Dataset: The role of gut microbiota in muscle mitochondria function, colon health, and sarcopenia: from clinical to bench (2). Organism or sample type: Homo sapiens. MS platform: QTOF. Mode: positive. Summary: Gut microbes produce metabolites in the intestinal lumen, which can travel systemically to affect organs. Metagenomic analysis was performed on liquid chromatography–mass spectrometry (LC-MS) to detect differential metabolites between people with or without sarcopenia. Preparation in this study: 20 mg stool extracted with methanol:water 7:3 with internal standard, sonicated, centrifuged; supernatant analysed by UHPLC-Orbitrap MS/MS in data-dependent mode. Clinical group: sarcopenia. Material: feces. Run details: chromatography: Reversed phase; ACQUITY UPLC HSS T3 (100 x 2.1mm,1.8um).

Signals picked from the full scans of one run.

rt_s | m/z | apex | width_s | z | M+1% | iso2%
267 | 377.1 | 3.2e3 | 3 | 1 | 18 | -
268 | 761.0 | 3.5e3 | 4 | 1 | 17 | -
268 | 763.4 | 3.0e3 | 4 | 1 | 18 | -
268 | 693.4 | 2.4e3 | 2 | - | - | -
268 | 760.5 | 5.5e3 | 4 | 1 | 27 | -
268 | 455.3 | 4.4e3 | 3 | 1 | 26 | -
268 | 762.9 | 4.3e3 | 4 | 1 | 30 | -
269 | 355.2 | 6.8e3 | 4 | 1 | 14 | 10
269 | 237.2 | 3.8e4 | 2 | 1 | 6 | -
269 | 178.1 | 9.6e3 | 2 | 1 | 10 | -
269 | 259.1 | 5.5e3 | 2 | 1 | 11 | -
269 | 177.1 | 4.7e3 | 3 | - | - | -
269 | 473.3 | 2.5e3 | 2 | - | - | -
270 | 783.0 | 3.1e3 | 4 | 1 | 16 | -
270 | 611.3 | 2.4e4 | 3 | 1 | 22 | 4
270 | 782.5 | 4.7e3 | 4 | 1 | 34 | -
270 | 785.0 | 3.8e3 | 3 | 1 | 36 | -
270 | 785.5 | 3.0e3 | 3 | 1 | 15 | -
272 | 699.4 | 3.8e4 | 2 | 1 | 25 | -
272 | 182.1 | 1.4e4 | 3 | 1 | 8 | -
272 | 361.2 | 1.3e4 | 3 | 1 | 15 | -
272 | 164.1 | 6.8e3 | 3 | 1 | 9 | -
272 | 339.2 | 4.2e3 | 3 | - | - | -
272 | 677.4 | 4.0e3 | 2 | 1 | 34 | -
272 | 645.3 | 2.7e3 | 2 | 1 | 28 | -
272 | 805.0 | 2.5e3 | 4 | 1 | 17 | -
272 | 804.5 | 3.3e3 | 4 | 1 | 39 | -
274 | 826.5 | 2.9e3 | 3 | 1 | 38 | -
274 | 829.0 | 2.5e3 | 3 | 1 | 36 | -
275 | 351.2 | 1.9e4 | 6 | 1 | 15 | 3
275 | 723.4 | 7.7e3 | 2 | 1 | 27 | 11
275 | 701.4 | 5.7e3 | 2 | 1 | 31 | 8
276 | 373.2 | 1.0e4 | 5 | 1 | 16 | -
277 | 384.1 | 7.1e4 | 3 | 1 | 10 | 3
277 | 319.2 | 1.2e4 | 4 | 1 | 15 | -
277 | 691.3 | 2.6e3 | 3 | 1 | 31 | 13
277 | 341.1 | 2.5e3 | 3 | 1 | 21 | -
277 | 229.1 | 5.2e3 | 4 | 1 | 12 | -
277 | 207.2 | 4.2e3 | 4 | 1 | 10 | -
279 | 741.4 | 2.6e3 | 2 | 1 | 36 | -
